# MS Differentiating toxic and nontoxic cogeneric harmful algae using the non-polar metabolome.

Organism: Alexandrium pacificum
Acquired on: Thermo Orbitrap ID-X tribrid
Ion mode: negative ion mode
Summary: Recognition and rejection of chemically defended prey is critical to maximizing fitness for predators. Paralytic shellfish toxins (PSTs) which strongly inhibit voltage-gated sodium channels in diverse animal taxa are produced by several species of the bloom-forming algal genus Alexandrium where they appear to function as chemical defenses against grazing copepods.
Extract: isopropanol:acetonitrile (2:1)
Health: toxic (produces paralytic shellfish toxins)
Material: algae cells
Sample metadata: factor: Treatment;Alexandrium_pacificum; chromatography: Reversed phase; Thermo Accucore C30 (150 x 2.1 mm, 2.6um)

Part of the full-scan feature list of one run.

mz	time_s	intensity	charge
836.509	164	2.9e5	-
1165.617	164	2.6e5	-
774.574	164	2.2e5	-
686.503	164	2.0e5	-
733.490	164	1.9e5	-
709.599	164	1.4e5	-
671.453	164	1.4e5	-
867.559	164	1.3e5	-
577.483	164	8.1e5	1
658.482	164	7.5e5	1
439.416	164	7.0e5	1
637.468	164	7.0e5	1
341.269	164	6.9e5	-
855.595	164	6.3e5	1
635.525	164	6.0e5	-
369.337	164	5.8e5	1
742.466	164	5.6e5	-
443.368	164	5.5e5	-
497.458	164	5.1e5	-
780.521	164	4.4e5	1
395.353	164	4.1e5	-
381.337	164	3.9e5	-
917.552	164	3.5e5	-
914.604	164	3.4e5	-
685.490	164	3.2e5	-
1045.531	164	3.1e5	-
582.482	164	3.1e5	-
527.396	164	3.0e5	-
383.317	164	2.8e5	-
713.464	164	2.8e5	-
887.540	164	2.7e5	-
383.353	164	2.7e5	-
624.529	164	2.6e5	-
691.552	164	2.5e5	-
809.449	164	2.4e5	-
549.490	164	2.4e5	-
633.510	164	2.1e5	-
484.410	164	2.1e5	-
622.505	164	2.0e5	-
708.550	164	2.0e5	-
785.451	164	2.0e5	-
431.299	164	1.9e5	-
697.407	164	1.9e5	-
858.574	164	1.9e5	1
647.525	164	1.9e5	-
631.458	164	1.7e5	-
327.233	164	1.7e5	-
635.416	164	1.7e5	-
482.394	164	1.7e5	-
419.280	164	1.6e5	-
898.554	164	1.6e5	-
825.472	164	1.5e5	-
607.530	164	1.5e5	-
766.592	164	1.5e5	-
627.482	164	1.3e5	-
738.457	165	6.9e5	1
721.468	165	4.2e5	-
689.466	165	3.8e5	1
699.423	165	3.5e5	-
587.431	165	3.4e5	-
989.548	165	3.2e5	-
784.509	165	3.1e5	-
757.466	165	2.7e5	-
511.474	165	2.6e5	-
682.490	165	2.6e5	-
650.544	165	2.0e5	-
710.485	165	1.9e5	-
1023.223	165	1.8e5	-
675.424	165	1.5e5	-
927.617	165	1.5e5	-
740.577	165	1.5e5	-
682.472	165	1.4e5	-
455.411	165	1.4e5	-
787.464	165	7.3e5	1
873.504	165	4.1e5	1
861.593	165	3.1e5	-
684.488	165	2.6e5	-
759.482	165	2.0e5	-
851.564	165	1.9e5	-
469.402	165	1.4e5	-
507.222	166	7.4e5	-
1744.014	166	3.4e5	1
701.440	166	2.4e5	1
637.386	166	2.0e5	-
443.273	166	1.8e5	-
623.562	166	1.7e5	-
818.083	166	1.5e5	-
835.467	166	1.5e5	-
991.519	166	1.3e5	-
764.424	166	1.3e5	-
828.454	167	8.5e5	1
1004.558	167	6.7e5	-
1768.015	167	6.0e5	1
765.459	167	5.3e5	-
857.506	167	2.2e5	1
804.925	167	1.5e5	-
897.570	167	6.4e5	1
783.506	167	6.0e5	-
457.402	167	3.4e5	-
1941.232	167	1.8e5	-
785.513	167	1.6e5	-
682.526	168	5.4e5	1
735.436	168	1.8e5	-
1645.920	168	1.3e5	-
866.470	168	1.2e5	-
835.524	168	6.9e5	1
657.412	168	5.9e5	1
480.370	168	4.4e5	-
1069.536	168	3.2e5	1
772.558	168	1.3e5	-
923.447	168	1.2e5	1
860.590	169	6.1e5	-
683.474	169	4.4e5	-
891.657	169	3.4e5	-
561.416	169	2.3e5	-
721.469	169	6.4e5	1
833.509	169	5.6e5	1
780.473	169	4.3e5	1
509.459	169	4.2e5	1
541.412	169	3.8e5	1
649.468	169	3.2e5	-
637.432	169	3.1e5	1
639.520	169	2.9e5	-
702.480	169	2.1e5	-
656.466	169	2.1e5	1
947.578	169	1.6e5	-
667.421	169	1.4e5	-
733.599	169	1.3e5	-
1013.548	169	1.3e5	-
862.548	170	5.0e5	1
967.665	170	4.0e5	1
565.520	170	4.0e5	1
563.504	170	3.8e5	-
715.418	170	2.8e5	-
734.484	170	1.6e5	-
711.542	170	1.2e5	-
881.575	170	4.3e5	1
634.469	170	4.2e5	1
451.416	170	2.7e5	-
684.477	170	2.4e5	-
817.466	170	2.2e5	-
756.527	171	2.9e5	1
830.470	171	8.5e5	1
767.474	171	4.0e5	-
739.573	171	2.0e5	-
1020.554	171	2.0e5	-
788.486	171	2.0e5	-
1726.031	171	1.8e5	-
650.466	171	1.6e5	-
931.689	172	5.4e5	1
668.511	172	4.9e5	-
533.459	172	4.7e5	1
1727.046	172	4.0e5	1
1117.542	172	3.5e5	-
590.446	172	2.9e5	-
703.456	172	2.5e5	1
665.483	172	2.4e5	-
741.486	172	2.4e5	-
825.472	172	2.0e5	-
653.572	172	1.5e5	-
925.463	172	1.4e5	-
727.455	172	1.4e5	-
957.559	173	6.6e5	1
839.564	173	3.8e5	1
957.543	173	3.8e5	1
740.532	173	2.2e5	-
505.333	173	2.2e5	-
767.461	173	1.9e5	-
735.505	173	1.7e5	-
807.636	173	1.7e5	-
459.327	173	1.7e5	-
806.917	173	1.4e5	-
563.431	173	5.5e5	1
1916.124	173	5.2e5	1
861.483	173	4.7e5	1
724.501	173	2.4e5	-
911.586	173	2.2e5	-
1037.239	173	1.7e5	-
668.555	173	1.6e5	-
680.555	173	1.5e5	-
1851.137	173	1.3e5	-
761.488	174	7.8e5	1
747.484	174	7.5e5	1
637.541	174	5.9e5	-
580.339	174	5.4e5	1
173.435	174	5.3e5	-
680.511	174	3.4e5	1
589.447	174	3.0e5	-
750.478	174	2.8e5	-
1118.545	174	2.4e5	-
796.468	174	2.3e5	-
662.464	174	2.3e5	-
868.486	174	2.3e5	-
677.440	174	2.2e5	-
672.461	174	1.9e5	-
669.458	174	1.8e5	-
803.198	174	1.7e5	-
722.566	174	1.7e5	-
733.562	174	1.7e5	-
567.490	174	1.4e5	-
